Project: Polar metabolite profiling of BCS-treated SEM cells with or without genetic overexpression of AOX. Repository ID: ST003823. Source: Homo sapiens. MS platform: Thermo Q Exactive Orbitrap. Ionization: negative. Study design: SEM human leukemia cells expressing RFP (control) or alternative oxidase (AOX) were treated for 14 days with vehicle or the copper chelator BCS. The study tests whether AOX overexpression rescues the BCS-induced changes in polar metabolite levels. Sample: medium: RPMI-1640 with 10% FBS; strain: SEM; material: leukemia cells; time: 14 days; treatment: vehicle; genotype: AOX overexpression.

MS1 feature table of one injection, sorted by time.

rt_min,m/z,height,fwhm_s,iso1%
6.06,418.043,1.4e5,9,-
6.06,275.043,1.3e5,43,-
6.08,539.010,1.9e5,14,-
6.08,275.038,1.4e5,20,-
6.08,365.036,9.3e5,16,14
6.08,408.046,6.7e5,24,-
6.08,127.004,3.7e5,27,-
6.08,118.014,3.2e5,13,-
6.08,205.035,2.4e5,13,-
6.08,214.009,2.0e5,19,-
6.08,287.005,1.6e5,13,-
6.08,389.052,1.2e5,10,-
6.08,561.988,1.1e5,6,-
6.08,605.004,9.8e4,7,-
6.08,385.052,8.8e4,10,-
6.08,426.056,8.8e4,7,-
6.08,269.249,8.8e4,7,-
6.08,235.026,8.3e4,6,-
6.11,401.057,6.5e5,22,-
6.11,98.025,1.8e5,19,-
6.11,86.033,1.6e5,21,-
6.11,382.063,1.3e5,10,-
6.11,395.166,1.3e5,9,-
6.11,419.068,1.2e5,12,-
6.11,152.035,1.1e5,7,-
6.11,291.008,9.2e4,4,-
6.11,232.007,8.9e4,7,-
6.11,487.021,6.5e4,13,-
6.11,502.979,6.1e4,4,-
6.12,538.012,5.4e5,25,-
6.13,157.123,1.2e6,142,-
6.13,175.025,8.1e5,21,-
6.13,599.019,6.2e5,3,-
6.13,87.885,5.0e5,6,-
6.13,171.139,4.9e5,137,-
6.13,427.054,4.8e5,4,-
6.13,248.973,4.6e5,131,-
6.13,219.015,4.1e5,18,-
6.13,124.988,3.8e5,22,-
6.13,384.050,3.5e5,19,-
6.13,151.981,3.3e5,9,-
6.13,425.003,2.9e5,3,-
6.13,172.025,2.6e5,21,-
6.13,509.033,2.4e5,24,26
6.13,407.028,1.7e5,16,-
6.13,135.971,1.4e5,72,-
6.13,583.061,1.4e5,12,-
6.13,297.153,1.4e5,6,-
6.13,218.030,1.3e5,6,-
6.13,277.943,1.2e5,7,-
6.13,218.024,1.2e5,40,-
6.13,394.744,1.1e5,4,-
6.13,249.150,1.0e5,10,-
6.13,362.810,8.9e4,13,-
6.13,528.046,8.5e4,10,-
6.13,384.098,8.2e4,6,-
6.13,307.047,6.9e4,4,-
6.15,402.060,8.0e4,21,-
6.15,503.196,6.6e4,4,-
6.15,71.014,7.9e5,19,-
6.15,390.049,4.4e5,28,-
6.15,277.018,3.3e5,43,-
6.15,261.010,2.6e5,17,-
6.15,113.991,2.6e5,24,-
6.15,422.003,2.3e5,16,-
6.15,573.031,2.2e5,22,-
6.15,129.024,2.1e5,12,-
6.15,72.993,1.8e5,28,-
6.15,199.022,1.4e5,31,-
6.15,154.995,1.4e5,6,-
6.15,564.022,1.2e5,25,-
6.15,222.982,1.2e5,6,-
6.15,274.893,9.6e4,16,-
6.15,293.997,9.4e4,12,-
6.15,436.047,7.3e4,13,-
6.17,294.179,8.7e4,21,-
6.18,365.994,8.4e5,50,-
6.18,780.952,3.8e5,42,40
6.18,394.986,3.8e5,10,-
6.18,120.999,3.7e5,18,-
6.18,527.043,2.9e5,22,-
6.18,80.780,2.1e5,6,-
6.18,235.035,1.7e5,9,-
6.18,265.148,1.0e5,10,-
6.18,145.003,9.7e4,12,-
6.18,156.001,8.8e4,13,-
6.18,349.014,8.7e4,6,-
6.18,231.012,8.1e4,6,-
6.18,313.004,7.9e4,12,-
6.20,539.012,1.6e5,22,-
6.20,246.019,3.2e5,41,-
6.20,577.003,1.4e5,27,-
6.20,96.009,1.1e5,7,-
6.20,124.018,1.0e5,9,-
6.20,90.750,8.3e4,37,-
6.20,372.956,6.3e4,12,-
6.20,235.170,6.1e4,8,-
6.23,142.014,1.2e5,10,-
6.23,350.004,1.2e5,34,-
6.23,802.934,9.2e4,6,-
6.23,333.019,8.7e4,7,-
6.23,244.007,6.7e4,7,-
6.25,352.015,5.9e5,64,-
6.25,169.087,1.4e5,59,-
6.25,194.991,1.0e5,6,-
6.25,199.010,9.6e4,6,-
6.25,288.041,8.0e4,15,-
6.25,76.970,7.5e4,12,-
6.25,139.998,7.4e4,16,-
6.25,86.025,7.1e4,7,-
6.25,517.210,6.1e4,9,-
6.27,334.984,5.9e4,15,-
6.28,337.022,3.2e5,67,-
6.28,338.015,3.2e5,67,-
6.28,161.036,2.0e5,46,-
6.28,247.011,1.8e5,36,-
6.28,563.007,1.8e5,25,-
6.28,407.062,7.5e4,7,-
6.28,144.111,7.3e4,7,-
6.28,198.059,6.8e4,9,-
6.28,574.082,6.7e4,19,-
6.28,80.891,6.6e4,10,-
6.30,557.023,3.3e5,13,-
6.30,274.988,1.2e5,9,-
6.30,158.127,1.4e5,66,-
6.30,119.035,1.1e5,12,-
6.30,154.981,9.9e4,10,-
6.30,275.132,8.6e4,22,-
6.30,297.153,8.2e4,13,-
6.30,111.020,8.1e4,9,-
6.30,307.022,7.5e4,7,-
6.30,363.174,6.9e4,21,-
6.30,154.047,5.9e4,6,-
6.32,362.946,1.6e5,45,-
6.32,362.956,1.3e5,35,-
6.32,334.975,8.7e4,15,-
6.33,108.003,2.2e5,12,-
6.33,213.186,9.3e4,21,-
6.33,234.158,6.1e4,18,-
6.35,277.009,1.3e6,62,-
6.35,217.020,8.8e5,58,-
6.35,197.977,1.7e5,12,-
6.35,137.024,9.9e4,19,-
6.35,274.892,8.5e4,16,-
6.35,802.932,8.4e4,12,-
6.35,197.913,8.2e4,22,-
6.35,233.015,7.2e4,3,-
6.35,185.112,6.9e4,6,-
6.38,203.083,4.5e5,16,-
6.38,316.040,3.3e5,52,-
6.38,148.044,2.6e5,21,-
6.38,144.002,2.4e5,19,-
6.38,362.969,2.1e5,36,-
6.38,460.900,1.2e5,77,-
6.38,216.030,1.0e5,19,-
6.38,80.891,9.5e4,6,-
6.38,362.811,8.4e4,15,-
6.38,459.904,7.7e4,12,-
6.38,220.007,7.6e4,21,-
6.38,389.018,7.5e4,9,-
6.38,203.017,7.4e4,15,-
6.40,87.009,9.0e5,6,-
6.40,233.155,3.0e5,138,-
6.40,80.780,2.9e5,28,-
6.40,142.014,9.4e4,10,-
6.40,367.991,7.5e4,34,-
6.40,247.026,7.3e4,7,-
6.40,134.025,7.1e4,9,-
6.42,405.047,5.9e4,4,-
6.43,143.108,9.1e5,19,-
6.43,154.058,6.0e5,19,-
6.43,699.021,1.7e5,25,-
6.43,363.012,1.5e5,9,-
6.43,209.003,1.4e5,40,-
6.43,749.983,1.3e5,33,-
6.45,394.912,5.1e5,4,-
6.45,395.007,3.1e5,4,-
6.45,275.980,2.5e5,3,-
6.45,303.975,1.9e5,3,-
6.45,426.071,1.9e5,6,-
6.45,363.068,6.8e4,9,-
6.45,229.986,1.0e6,3,-
6.45,273.976,1.5e5,3,-
6.45,185.082,1.2e5,18,-
6.45,201.113,8.3e4,6,-
6.45,211.010,7.5e4,6,-
6.45,354.011,7.5e4,20,-
6.45,233.015,7.4e4,13,-
6.45,289.029,6.2e4,6,-
6.48,748.981,3.5e5,34,-
6.48,187.022,2.9e5,46,-
6.48,123.009,2.6e5,51,-
6.48,127.040,7.5e4,15,-
6.48,96.009,7.1e4,9,-
6.48,213.149,7.1e4,7,-
6.48,269.212,6.5e4,34,-
6.48,440.970,6.5e4,9,-
6.48,436.046,6.4e4,3,-
6.48,200.010,5.9e4,6,-
6.50,185.155,1.6e5,24,-
